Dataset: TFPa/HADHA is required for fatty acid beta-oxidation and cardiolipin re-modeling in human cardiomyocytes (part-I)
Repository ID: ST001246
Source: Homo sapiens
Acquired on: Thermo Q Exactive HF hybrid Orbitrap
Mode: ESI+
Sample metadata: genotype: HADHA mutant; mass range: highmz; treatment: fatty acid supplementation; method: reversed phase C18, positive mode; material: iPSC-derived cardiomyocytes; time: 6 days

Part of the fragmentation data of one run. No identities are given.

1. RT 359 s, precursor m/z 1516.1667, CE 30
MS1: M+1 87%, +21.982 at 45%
86.0965:8 125.0002:3 184.0733:100 304.2123:4 788.6156:21

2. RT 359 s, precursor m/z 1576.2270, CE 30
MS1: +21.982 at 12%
86.0965:11 124.9999:6 184.0734:100 185.0769:12 788.6169:7 789.6201:12 790.6221:7

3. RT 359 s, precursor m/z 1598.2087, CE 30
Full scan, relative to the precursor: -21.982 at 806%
71.0730:5 86.0964:32 95.0854:5 146.9817:64 184.0731:12 198.0887:5 304.2191:6 605.5502:15 627.5317:40 751.5254:28 802.6255:4 810.5970:100 1598.2062:12

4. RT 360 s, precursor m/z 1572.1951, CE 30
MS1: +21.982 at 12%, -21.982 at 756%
71.0731:4 83.0852:4 86.0966:52 95.0857:5 109.1009:5 146.9818:100 184.0736:45 198.0901:6 304.2292:9 420.7740:4 579.5377:8 597.6787:4 601.5126:23 605.5527:14 627.5275:30 712.8664:7 725.5079:22 751.5215:23 784.5827:74 810.5964:87 1031.3180:4 1079.0503:4

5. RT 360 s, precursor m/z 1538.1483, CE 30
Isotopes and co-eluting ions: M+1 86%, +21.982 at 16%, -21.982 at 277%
86.0964:17 95.0855:4 116.5417:3 146.9818:56 184.0734:18 304.2024:16 605.5492:12 627.5303:31 648.1052:3 713.3981:4 751.5258:29 784.5819:4 810.5988:100

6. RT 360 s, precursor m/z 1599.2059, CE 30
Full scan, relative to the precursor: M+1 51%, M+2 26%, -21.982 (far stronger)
86.0965:22 124.9999:6 146.9817:32 184.0733:100 198.0885:4 605.5494:6 606.5526:5 627.5314:14 628.5370:10 751.5233:8 752.5280:8 788.6176:8 810.5978:30 811.5980:27 1599.2205:10

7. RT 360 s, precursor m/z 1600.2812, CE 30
86.0965:17 124.9997:6 146.9817:14 184.0734:100 185.0765:5 627.5314:3 628.5327:4 788.6154:7 789.6215:4 810.5992:9 811.5964:14 812.6035:11

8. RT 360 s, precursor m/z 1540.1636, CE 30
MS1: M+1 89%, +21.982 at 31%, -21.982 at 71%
86.0967:10 146.9818:7 184.0734:100 304.2175:7 788.6173:26 810.5955:4 811.5978:7 812.6006:5

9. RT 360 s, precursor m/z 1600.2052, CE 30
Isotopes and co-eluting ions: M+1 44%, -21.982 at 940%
86.0964:19 124.9999:6 146.9816:18 184.0733:100 185.0768:5 198.0892:3 627.5305:4 628.5358:5 752.5287:4 788.6153:6 789.6198:3 810.5971:12 811.5988:18 812.6030:11

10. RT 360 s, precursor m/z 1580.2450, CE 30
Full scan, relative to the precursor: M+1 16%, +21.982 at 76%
86.0964:12 124.9999:6 146.9819:3 184.0734:100 185.0770:20 186.0776:11 789.6196:6 790.6250:8 791.6247:6 1580.2412:9

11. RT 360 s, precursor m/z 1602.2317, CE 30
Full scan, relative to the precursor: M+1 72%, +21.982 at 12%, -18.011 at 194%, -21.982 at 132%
86.0965:12 124.9999:6 146.9818:3 184.0734:100 185.0768:4 788.6169:8 814.6300:9 1602.2488:6

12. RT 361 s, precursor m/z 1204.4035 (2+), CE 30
71.0727:4 81.0699:3 86.0964:29 90.0625:4 95.0854:4 146.9817:77 184.0738:4 304.1982:4 605.5512:15 606.5582:6 627.5314:35 628.5341:16 751.5253:33 752.5311:12 810.5977:100 811.6014:46 812.6044:3 1598.2063:6 1599.2018:10

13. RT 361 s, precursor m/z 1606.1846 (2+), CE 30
86.0964:26 146.9816:27 184.0733:100 185.0760:4 186.0779:3 304.2121:16 605.5475:6 627.5331:19 713.4698:5 751.5230:16 759.5123:3 788.6116:21 810.5960:60 818.6109:4 1606.1949:15

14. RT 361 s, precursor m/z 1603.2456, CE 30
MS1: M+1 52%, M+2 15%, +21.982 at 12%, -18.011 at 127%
86.0964:15 124.9997:7 184.0733:100 185.0768:7 788.6134:4 789.6204:4 814.6293:5 815.6322:4 1603.2455:6

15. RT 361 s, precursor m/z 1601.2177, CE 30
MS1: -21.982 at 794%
86.0964:20 124.9998:8 146.9818:16 184.0734:100 185.0767:9 628.5331:4 752.5287:4 788.6168:3 789.6240:4 810.5971:5 811.5964:10 812.6055:10 813.6078:4 1601.2378:9

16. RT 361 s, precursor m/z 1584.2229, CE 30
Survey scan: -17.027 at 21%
86.0965:13 124.9999:7 184.0734:100 185.0768:6 788.6146:6 789.6188:6 796.6234:3 797.6244:3

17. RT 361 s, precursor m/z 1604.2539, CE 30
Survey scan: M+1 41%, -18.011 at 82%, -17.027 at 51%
86.0964:16 104.1069:3 124.9999:7 184.0733:100 185.0768:11 788.6176:3 789.6207:6 815.6354:6 816.6321:3 1604.2389:8

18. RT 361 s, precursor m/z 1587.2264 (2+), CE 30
86.0966:22 124.9996:6 146.9817:7 184.0734:100 185.0768:14 186.0781:3 198.0890:7 304.2098:9 504.3437:10 506.3582:6 810.5856:6 1587.2053:23

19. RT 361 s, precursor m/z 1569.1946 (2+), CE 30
86.0965:9 146.9818:12 184.0734:100 185.0770:5 304.2066:15 627.5323:3 751.5205:3 788.6151:18 789.6175:12 810.5923:10 811.5991:5

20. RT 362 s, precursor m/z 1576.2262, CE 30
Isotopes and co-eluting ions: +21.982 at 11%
86.0964:12 124.9998:6 184.0733:100 788.6160:25 1576.2242:8

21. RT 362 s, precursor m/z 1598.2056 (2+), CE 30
71.0721:3 86.0964:24 146.9817:59 184.0728:4 198.0890:6 467.2542:4 605.5499:19 627.5322:55 751.5245:41 802.6306:4 810.5977:100 1598.2079:36

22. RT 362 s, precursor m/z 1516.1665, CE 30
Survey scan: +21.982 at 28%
86.0965:8 124.9999:3 184.0734:100 788.6170:29

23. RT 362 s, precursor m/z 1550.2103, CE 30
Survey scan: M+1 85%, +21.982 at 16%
86.0965:12 124.9999:6 184.0733:100 762.6014:8 788.6165:11 1550.2030:10

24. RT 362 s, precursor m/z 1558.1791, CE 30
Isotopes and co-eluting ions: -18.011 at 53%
86.0965:8 124.9997:4 184.0734:100 788.6165:23

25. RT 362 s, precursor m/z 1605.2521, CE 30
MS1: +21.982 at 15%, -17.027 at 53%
86.0965:13 124.9998:6 184.0734:100 185.0768:17 186.0779:5 789.6170:5 790.6246:3 815.6415:4 816.6442:4 1605.2407:6

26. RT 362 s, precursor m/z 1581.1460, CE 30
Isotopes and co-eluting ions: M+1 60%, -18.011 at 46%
86.0965:24 124.9993:5 146.9819:38 184.0735:100 185.0773:20 186.0779:13 304.2093:10 605.5516:5 627.5331:14 628.5349:10 751.5225:11 752.5271:9 789.6169:6 790.6169:9 791.6180:8 792.6245:3 810.5962:44 811.6017:39

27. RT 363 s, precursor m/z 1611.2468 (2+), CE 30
86.0966:12 125.0001:5 146.9815:5 184.0734:100 185.0768:6 788.6151:4 789.6136:4 810.5931:4 822.6398:3 823.6324:4 1611.2415:8

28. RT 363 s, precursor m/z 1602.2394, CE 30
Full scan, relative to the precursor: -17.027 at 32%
86.0964:11 124.9998:6 184.0733:100 788.6162:11 814.6325:12 1602.2365:8

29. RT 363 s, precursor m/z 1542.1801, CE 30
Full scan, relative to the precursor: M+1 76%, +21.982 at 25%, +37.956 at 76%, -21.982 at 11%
86.0963:7 124.9998:5 184.0733:100 185.0766:5 304.2036:6 341.3044:6 629.5548:12 630.5545:18 631.5584:8 788.6156:14

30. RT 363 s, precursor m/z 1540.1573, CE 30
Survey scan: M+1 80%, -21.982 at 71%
81.0698:7 86.0964:5 93.0699:5 95.0855:5 146.9812:5 184.0734:62 304.2040:7 341.3054:22 629.5498:100 770.5650:6 788.6147:14

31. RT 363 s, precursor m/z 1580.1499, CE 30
86.0964:20 124.9998:7 146.9818:24 184.0734:100 185.0771:24 186.0777:10 605.5508:7 627.5323:12 751.5254:10 789.6170:8 790.6251:9 791.6249:9 810.5981:43

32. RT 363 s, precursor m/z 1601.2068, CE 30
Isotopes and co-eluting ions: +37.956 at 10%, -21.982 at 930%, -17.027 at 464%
86.0965:18 124.9994:6 146.9817:20 184.0734:100 185.0764:8 198.0881:5 304.2250:6 628.5378:5 752.5267:3 788.6130:6 789.6181:5 810.6007:11 811.5972:11 812.6047:11 813.6089:6 1601.2166:9

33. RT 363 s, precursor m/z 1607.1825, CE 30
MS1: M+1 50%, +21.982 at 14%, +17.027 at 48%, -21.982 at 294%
86.0961:28 87.1003:4 146.9815:56 175.1447:4 184.0731:100 185.0758:10 304.2077:27 354.5877:4 618.5076:4 627.5281:10 628.5352:6 713.1168:7 744.3600:4 810.6012:43 811.6036:41 814.5105:4 836.6162:15 837.6100:20

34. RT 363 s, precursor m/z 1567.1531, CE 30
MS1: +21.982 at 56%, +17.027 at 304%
71.0857:9 79.0543:8 81.0699:10 85.1015:7 86.0967:5 91.0544:7 93.0699:7 95.0855:9 97.1014:4 109.1013:7 121.1019:5 135.1165:5 184.0739:77 279.4492:4 304.2261:19 310.3138:5 341.3060:19 629.5492:52 630.5550:52 655.5649:100 656.5704:78 713.5281:6

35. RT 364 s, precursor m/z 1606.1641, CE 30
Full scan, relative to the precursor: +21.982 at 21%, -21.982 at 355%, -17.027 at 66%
86.0964:28 125.0000:10 146.9818:36 184.0733:100 185.0771:16 186.0783:5 304.2185:9 605.5524:4 627.5300:10 653.5474:10 751.5238:10 777.5401:4 788.6149:3 810.5986:34 814.5270:4 816.6337:4 836.6153:24

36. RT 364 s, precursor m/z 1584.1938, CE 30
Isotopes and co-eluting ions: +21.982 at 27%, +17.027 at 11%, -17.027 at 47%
86.0964:10 124.9999:5 184.0734:100 788.6169:10 814.5241:5 814.6451:3

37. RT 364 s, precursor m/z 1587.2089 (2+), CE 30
86.0964:8 184.0734:100 185.0764:10 304.2198:9 713.2709:3 788.6159:3 789.6149:7 790.6180:6

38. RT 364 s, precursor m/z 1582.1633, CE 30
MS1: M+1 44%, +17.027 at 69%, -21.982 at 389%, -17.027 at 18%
71.0732:5 81.0702:4 86.0966:47 95.0857:4 146.9818:100 184.0734:89 185.0771:12 226.5997:3 304.1877:7 304.2280:12 605.5537:12 606.5547:14 627.5320:27 628.5326:30 629.5373:16 713.0800:6 751.5222:19 752.5308:22 753.5275:7 810.5969:67 811.6022:100 812.6014:58

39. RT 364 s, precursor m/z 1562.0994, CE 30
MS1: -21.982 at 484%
81.0700:4 86.0966:9 95.0858:4 120.9661:31 164.0082:36 184.0734:67 185.0766:10 186.0786:7 304.2116:10 341.3049:10 629.5488:11 651.5321:64 749.5040:20 789.6189:3 790.6242:3 792.3870:3 792.5509:100

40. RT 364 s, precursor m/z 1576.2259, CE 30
86.0964:11 124.9999:6 184.0733:100 788.6162:27 1576.2240:10

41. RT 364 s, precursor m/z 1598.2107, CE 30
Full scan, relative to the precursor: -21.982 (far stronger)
76.6663:5 82.5909:6 86.0964:24 86.6127:5 96.3177:5 100.6993:6 106.7103:6 146.9818:58 150.5105:6 169.2634:5 169.2835:5 178.7559:5 184.0737:45 304.1876:11 304.2275:18 312.0389:6 563.8384:6 605.5503:12 627.5299:33 713.0644:9 751.5228:35 810.5961:100

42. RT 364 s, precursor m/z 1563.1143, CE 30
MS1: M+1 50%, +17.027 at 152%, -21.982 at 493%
79.0538:3 93.0699:4 95.0856:6 120.9662:66 164.0084:74 184.0734:23 275.3571:3 304.2202:15 309.3571:3 341.3053:17 343.2048:3 465.2327:3 629.5460:20 630.5532:14 651.5320:79 652.5348:62 670.5515:3 713.1061:5 749.5089:25 750.5053:18 792.5500:100 793.5524:99

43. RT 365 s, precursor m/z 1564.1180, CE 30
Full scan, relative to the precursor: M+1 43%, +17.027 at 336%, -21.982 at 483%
81.0700:7 93.0700:5 120.9662:68 126.4170:5 143.1536:5 164.0085:57 165.5753:5 184.0736:22 275.1728:5 304.2038:23 342.3082:7 630.5532:6 651.5334:21 652.5383:57 653.5380:24 750.5114:8 792.5446:45 793.5551:100 794.5511:59 810.5964:6

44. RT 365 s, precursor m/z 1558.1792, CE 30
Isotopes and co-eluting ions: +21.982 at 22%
86.0965:6 124.9998:3 184.0733:100 788.6160:26

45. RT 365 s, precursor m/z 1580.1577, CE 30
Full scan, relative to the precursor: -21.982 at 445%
73.7075:3 81.0698:4 83.0857:3 86.0966:43 95.0856:5 146.9817:100 184.0732:55 185.0773:3 304.2242:7 605.5490:13 606.5519:13 627.5338:33 628.5350:29 712.7404:4 751.5248:29 752.5309:22 810.4380:4 810.5975:79 811.6009:75

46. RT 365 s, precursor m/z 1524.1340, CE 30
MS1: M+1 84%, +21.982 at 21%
81.0698:11 93.0697:10 95.0854:13 97.1011:7 120.3500:6 121.1013:8 181.2641:8 276.6851:7 304.2007:26 334.2397:7 341.3033:36 364.2617:8 365.3056:9 390.2777:7 391.3192:26 589.7971:7 600.3986:6 621.6052:7 629.5505:100 630.5495:8 655.5640:14 1314.7876:7

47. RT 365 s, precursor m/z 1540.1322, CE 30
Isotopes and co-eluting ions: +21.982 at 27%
71.0856:6 79.0542:4 81.0699:7 83.0854:4 85.1012:5 93.0700:6 95.0855:9 107.0856:4 109.1012:5 121.1013:4 205.1951:4 332.2951:3 341.3047:37 629.5498:100 770.5697:4

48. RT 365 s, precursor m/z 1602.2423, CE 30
86.0964:11 124.9999:6 184.0734:100 185.0771:6 304.2119:4 788.6179:6 789.6130:5 814.6362:5 815.6388:5

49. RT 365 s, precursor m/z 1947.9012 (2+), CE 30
86.0963:3 120.9661:25 164.0082:30 184.0735:42 287.4728:3 304.2001:12 304.2339:4 341.3032:5 465.2366:5 629.5474:27 630.5527:10 651.5311:51 652.5343:19 669.5423:4 749.5046:14 750.5117:4 789.6129:3 792.5510:100 793.5585:36 814.5337:31 815.5253:11 1839.7727:4

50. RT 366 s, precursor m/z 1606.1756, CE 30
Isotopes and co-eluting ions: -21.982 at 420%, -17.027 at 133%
86.0966:28 89.8546:6 120.7907:6 121.5195:6 146.9816:72 167.9790:9 184.0738:53 185.0755:7 304.1921:26 304.2327:12 600.2547:8 627.5396:11 631.5609:12 653.5475:51 714.4258:7 714.5511:8 777.5445:39 810.5996:31 814.5372:76 836.6105:100 1059.8505:7 1287.0405:7

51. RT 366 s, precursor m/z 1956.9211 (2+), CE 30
86.0964:8 146.9812:5 164.0088:5 177.3071:4 184.0734:100 304.1970:15 341.3053:4 629.5504:4 651.5330:7 713.1334:7 788.6152:14 789.6442:5 792.5464:20 793.5492:13 810.5977:14 814.5301:45 815.5312:18 1095.7290:4 1483.0736:4 2939.2078:4 3123.6445:4 3642.1685:4

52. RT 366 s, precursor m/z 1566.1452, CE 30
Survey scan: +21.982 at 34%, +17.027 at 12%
71.0856:5 79.0544:4 81.0699:14 85.1011:4 91.0540:3 93.0699:9 95.0855:13 107.0852:4 119.0851:4 184.0732:16 304.2111:15 341.3047:21 629.5511:63 655.5657:100 794.5508:4

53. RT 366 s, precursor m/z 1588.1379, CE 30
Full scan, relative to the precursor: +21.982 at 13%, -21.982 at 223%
105.8099:12 120.9661:54 164.0083:67 184.0741:100 208.1768:12 304.1825:21 304.2242:64 341.3043:24 363.6213:13 588.8788:12 629.5495:76 630.5538:81 651.5271:19 652.5287:15 677.5390:13 678.5459:17 711.2512:13 713.1016:19 792.5464:46 793.5457:17 818.5624:67 819.5710:58

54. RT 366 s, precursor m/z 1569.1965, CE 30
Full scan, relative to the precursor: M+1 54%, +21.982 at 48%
86.0965:4 170.0015:3 181.3696:3 184.0736:100 212.2767:3 294.2910:3 304.2027:20 400.9554:3 629.5449:4 630.5538:4 639.2734:4 656.5701:7 657.5740:12 798.6270:5 1028.0879:4 1083.2114:4

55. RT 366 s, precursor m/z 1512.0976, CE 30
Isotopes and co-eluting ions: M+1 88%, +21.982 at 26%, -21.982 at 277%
95.0854:6 120.9660:49 121.0150:5 146.3950:5 163.3408:6 164.0083:56 202.0652:5 260.4630:5 287.5500:5 304.1873:6 304.2219:18 601.5239:7 629.5445:7 651.5291:51 699.4924:7 742.5344:57 749.5012:12 792.5532:100

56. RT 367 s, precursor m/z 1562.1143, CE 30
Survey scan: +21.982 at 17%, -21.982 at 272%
81.0702:3 95.0856:4 120.9662:45 164.0082:54 184.0735:3 304.1903:8 304.2324:7 341.3057:9 465.2390:3 629.5472:10 630.5509:4 651.5315:48 652.5348:39 713.1740:4 749.5107:16 750.5071:14 792.5499:96 793.5540:100

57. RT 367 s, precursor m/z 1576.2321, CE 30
86.0963:13 125.0000:3 184.0733:100 185.0766:9 304.2164:10 788.6053:8 789.6189:8

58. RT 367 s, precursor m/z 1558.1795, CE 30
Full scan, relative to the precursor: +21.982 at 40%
86.0963:7 184.0733:100 304.2103:5 788.6167:26

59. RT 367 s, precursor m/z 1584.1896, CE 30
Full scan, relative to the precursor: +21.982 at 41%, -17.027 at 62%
86.0965:9 125.0000:4 167.9785:8 184.0733:100 185.0769:7 304.2070:7 814.5120:29 815.5167:30

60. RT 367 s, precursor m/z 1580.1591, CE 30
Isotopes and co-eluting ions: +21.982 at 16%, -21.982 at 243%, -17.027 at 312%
71.1057:9 84.9895:9 86.0965:18 137.3840:9 146.9816:100 151.7268:10 184.0732:73 269.4396:10 304.1942:30 320.7466:9 401.5458:11 606.5450:18 627.5310:19 628.5304:17 711.1164:16 751.5239:15 752.5043:12 810.5952:85 811.5944:92 1514.9524:11

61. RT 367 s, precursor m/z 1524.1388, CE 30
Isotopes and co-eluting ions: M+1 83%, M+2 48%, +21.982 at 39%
79.6355:16 81.0702:20 91.2128:15 95.0855:22 97.8720:13 304.2073:92 341.3055:27 391.3215:56 395.4110:14 559.3732:17 593.8203:15 612.7840:16 629.5515:74 630.5520:100 1270.6759:17

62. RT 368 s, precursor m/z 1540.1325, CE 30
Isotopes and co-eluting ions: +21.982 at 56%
71.0856:5 79.0541:4 81.0697:6 85.1011:5 93.0698:5 95.0855:8 304.2116:7 341.3049:26 629.5503:100 770.5649:5

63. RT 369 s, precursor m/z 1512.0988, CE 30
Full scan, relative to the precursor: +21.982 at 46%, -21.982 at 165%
91.0708:9 117.1302:8 120.9661:55 164.0081:72 198.4253:9 221.5755:8 304.2268:29 339.0530:10 349.2754:10 351.9059:9 412.9725:9 579.5327:13 601.5262:10 651.5292:63 699.4850:11 742.5355:73 792.5505:100
